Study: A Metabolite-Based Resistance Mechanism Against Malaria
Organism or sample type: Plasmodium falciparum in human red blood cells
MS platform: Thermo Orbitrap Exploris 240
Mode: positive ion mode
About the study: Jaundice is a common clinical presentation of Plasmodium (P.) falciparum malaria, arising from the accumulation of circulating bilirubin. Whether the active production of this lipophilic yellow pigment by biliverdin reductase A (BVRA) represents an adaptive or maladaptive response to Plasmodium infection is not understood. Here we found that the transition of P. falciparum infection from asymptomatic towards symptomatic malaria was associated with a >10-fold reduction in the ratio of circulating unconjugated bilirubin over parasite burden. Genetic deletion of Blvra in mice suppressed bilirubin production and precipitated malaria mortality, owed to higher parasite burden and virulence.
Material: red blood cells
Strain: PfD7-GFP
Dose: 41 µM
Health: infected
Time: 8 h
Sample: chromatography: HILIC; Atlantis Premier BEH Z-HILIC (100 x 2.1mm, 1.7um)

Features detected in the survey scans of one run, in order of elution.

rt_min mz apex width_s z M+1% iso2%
0.89 426.357 2.5e6 4 1 29 -
0.89 428.373 1.7e6 5 1 27 -
0.89 317.113 8.8e5 4 - - -
0.89 424.341 5.9e5 5 - - -
0.89 378.202 5.3e5 4 - - -
0.90 615.178 2.8e6 4 1 49 18
0.90 314.217 1.6e6 4 - - -
0.90 226.107 1.3e6 3 - - -
0.90 214.253 7.5e5 4 - - -
0.90 298.185 6.8e5 4 - - -
0.90 274.128 6.2e5 3 - - -
0.92 239.149 1.5e7 3 1 10 -
0.92 300.201 7.4e6 3 1 13 2
0.92 256.175 5.8e6 3 - - -
0.92 319.128 3.9e6 4 1 16 -
0.92 344.227 3.1e6 3 - - -
0.92 283.175 2.6e6 3 - - -
0.92 301.118 2.6e6 5 1 18 -
0.92 388.254 2.1e6 3 - - -
0.92 432.280 2.0e6 3 - - -
0.92 282.191 2.0e6 3 - - -
0.92 476.306 1.6e6 3 - - -
0.92 198.076 1.6e6 4 - - -
0.92 302.102 1.2e6 4 - - -
0.92 246.170 1.2e6 5 - - -
0.92 361.139 1.1e6 6 1 18 -
0.92 186.221 1.1e6 4 - - -
0.92 363.154 1.1e6 4 - - -
0.92 261.130 1.1e6 4 - - -
0.92 258.097 1.1e6 4 - - -
0.92 520.331 1.0e6 6 - - -
0.92 277.104 1.0e6 3 - - -
0.92 284.206 7.6e5 4 - - -
0.92 391.149 6.8e5 4 - - -
0.92 200.237 6.3e5 4 - - -
0.92 564.358 6.3e5 4 - - -
0.92 287.080 5.1e5 4 - - -
0.93 195.122 1.4e7 4 1 8 -
0.93 114.091 2.6e6 4 - - -
0.93 217.104 1.0e6 3 - - -
0.95 184.985 1.4e6 8 - - -
0.95 111.091 1.3e6 5 - - -
0.95 185.983 1.2e6 8 - - -
0.95 186.981 5.6e5 8 - - -
0.95 151.096 5.3e5 6 - - -
0.97 182.081 2.0e6 8 1 9 -
0.97 150.055 1.3e6 11 1 8 -
0.97 194.117 8.0e5 7 - - -
1.00 74.096 2.5e6 5 - - -
1.06 74.096 2.7e6 4 - - -
1.06 79.021 7.7e5 3 - - -
1.09 74.096 3.6e6 4 - - -
1.10 74.096 4.0e6 7 - - -
1.12 79.021 8.1e6 4 - - -
1.15 79.021 1.4e7 5 - - -
1.18 79.021 2.0e7 4 - - -
1.20 79.021 2.3e7 3 1 0 4
1.24 79.020 9.1e5 6 - - -
1.27 79.021 3.3e7 6 1 2 5
1.37 74.096 4.5e6 13 1 5 -
1.41 79.021 2.9e7 4 1 0 -
1.41 332.331 4.3e6 23 1 24 3
1.41 304.299 1.9e6 23 1 22 -
1.43 130.159 1.0e6 7 - - -
1.43 300.201 9.4e5 6 1 11 -
1.43 654.131 6.0e5 4 1 40 36
1.43 426.357 5.9e5 3 - - -
1.43 347.160 5.2e5 3 - - -
1.43 428.373 5.2e5 4 - - -
1.44 79.021 4.6e7 4 1 0 -
1.44 239.149 3.0e6 5 1 11 -
1.44 258.097 2.4e6 3 - - -
1.44 256.175 1.2e6 5 1 8 -
1.44 284.206 1.2e6 5 1 14 -
1.44 80.024 1.2e6 16 1 6 -
1.44 400.341 9.6e5 3 - - -
1.44 131.162 6.9e5 3 - - -
1.47 195.122 4.4e6 5 1 9 -
1.47 240.180 2.2e6 4 1 8 -
1.49 68.576 8.0e5 4 - - -
1.52 68.464 5.6e6 4 - - -
1.52 707.239 1.3e6 7 1 55 12
1.55 616.175 2.6e8 6 1 41 8
1.55 614.180 1.6e7 6 1 33 -
1.55 68.464 1.1e7 4 - - -
1.55 657.202 6.1e6 5 1 45 10
1.55 68.576 4.5e6 5 - - -
1.55 700.137 2.1e6 9 1 44 10
1.55 661.173 2.0e6 5 1 38 10
1.55 669.178 1.1e6 5 1 31 31
1.55 77.244 7.3e5 4 - - -
1.55 617.145 7.1e5 6 - - -
1.55 68.687 6.9e5 5 - - -
1.55 68.243 6.6e5 5 - - -
1.57 79.021 1.7e8 6 1 0 14
1.57 694.189 9.1e7 5 1 41 7
1.57 692.194 5.7e6 5 1 34 -
1.57 77.133 4.0e6 5 - - -
1.57 80.024 3.6e6 6 - - -
1.57 697.189 1.2e6 6 1 20 -
1.57 815.260 5.6e5 3 - - -
1.58 80.024 1.1e7 4 1 9 4
1.58 123.055 5.4e6 4 - - -
1.58 80.020 4.1e6 4 - - -
1.58 97.039 2.2e6 4 - - -
1.58 63.998 1.9e6 4 - - -
1.58 301.118 1.8e6 4 - - -
1.58 61.011 1.4e6 4 - - -
1.58 175.086 1.4e6 6 - - -
1.58 361.139 1.2e6 4 - - -
1.58 496.339 5.5e5 4 - - -
1.58 77.132 5.3e5 5 - - -
1.60 60.044 7.8e5 4 - - -
1.61 79.021 1.9e8 6 1 0 12
1.63 74.096 1.0e6 7 - - -
1.64 168.065 1.3e6 4 - - -
1.66 684.163 2.0e6 55 1 40 10
1.67 80.024 1.6e6 6 - - -
1.67 139.050 5.8e5 5 - - -
1.69 150.055 6.9e5 5 - - -
1.70 299.080 1.4e6 5 1 10 -
1.72 163.042 7.8e5 5 - - -
1.74 60.044 7.4e5 13 - - -
1.75 220.118 2.7e6 6 1 10 -
1.75 835.286 7.2e5 6 1 56 14
1.77 80.024 7.8e5 4 - - -
1.78 68.464 4.2e6 11 - - -
1.78 81.017 1.9e6 6 - - -
1.80 168.065 1.3e7 6 - - -
1.81 60.044 7.2e5 6 - - -
1.84 169.069 1.4e6 10 1 9 -
1.84 176.074 6.5e5 6 - - -
1.86 79.021 2.3e7 6 - - -
1.86 168.065 1.5e7 4 1 0 1
1.86 150.055 3.3e6 14 1 9 -
1.86 783.234 2.2e6 15 1 47 14
1.86 81.017 1.1e6 8 - - -
1.90 60.044 8.1e5 6 - - -
1.92 68.464 3.4e6 4 - - -
1.92 180.081 1.7e6 5 1 5 6
1.92 246.170 8.8e5 10 1 14 -
1.93 79.021 1.8e7 12 - - -
1.93 74.096 1.1e6 17 - - -
1.95 68.464 3.5e6 16 - - -
1.95 176.074 2.7e6 9 1 7 4
1.97 60.044 8.0e5 5 - - -
1.97 81.017 7.5e5 4 - - -
1.98 68.576 1.2e6 9 - - -
2.00 60.044 6.9e5 3 - - -
2.04 150.055 8.8e5 6 - - -
2.04 81.017 6.6e5 18 - - -
2.07 60.044 8.7e5 7 - - -
2.09 68.576 1.1e6 15 - - -
2.10 79.021 1.1e7 5 - - -
2.10 170.081 8.2e5 4 - - -
2.15 79.021 1.0e7 6 - - -
2.23 79.021 9.7e6 21 - - -
2.24 170.081 4.8e6 17 1 9 1
2.29 60.044 8.6e5 14 - - -
2.29 68.576 7.4e5 29 - - -
2.32 136.062 5.9e5 12 1 6 -
2.35 74.096 1.8e6 17 - - -
2.43 232.154 1.7e6 13 1 12 -
2.44 118.122 1.0e6 6 - - -
2.46 74.096 1.8e6 15 1 6 -
2.48 137.046 4.4e6 3 1 3 -
2.49 60.044 8.8e5 17 - - -
2.52 79.021 5.5e6 4 - - -
2.55 182.103 6.3e5 11 1 7 -
2.57 137.046 5.3e7 5 - - -
2.57 181.083 6.6e5 6 - - -
2.58 159.027 2.9e6 17 - - -
2.58 118.122 2.7e6 10 1 7 -
2.58 355.063 6.4e5 14 1 22 6
2.61 137.046 6.1e7 7 1 6 -
2.61 752.214 3.7e6 18 1 45 12
2.61 175.001 2.7e6 17 1 6 8
2.63 134.117 1.1e6 6 - - -
2.64 273.084 3.5e6 13 1 11 -
2.64 118.122 2.3e6 8 - - -
2.64 181.083 8.8e5 7 1 8 -
2.66 79.021 4.7e6 4 - - -
2.66 295.066 1.0e6 15 1 13 -
2.67 138.043 9.3e5 15 - - -
2.69 79.021 4.6e6 4 - - -
2.69 118.122 2.0e6 4 - - -
2.72 137.046 5.2e7 6 - - -
2.72 74.096 8.1e5 6 - - -
2.74 134.117 2.6e6 10 1 7 -
2.78 79.021 4.0e6 6 - - -
2.78 68.464 1.4e6 12 - - -
2.84 68.576 5.5e5 29 - - -
2.86 60.044 8.8e5 18 - - -
2.86 336.163 7.5e5 7 1 10 -
2.86 308.131 7.1e5 6 1 10 -
2.88 61.040 9.1e5 9 - - -
2.88 651.145 7.0e5 36 - - -
2.92 68.464 1.3e6 13 - - -
2.97 60.044 7.9e5 5 - - -
3.00 79.021 3.3e6 8 - - -
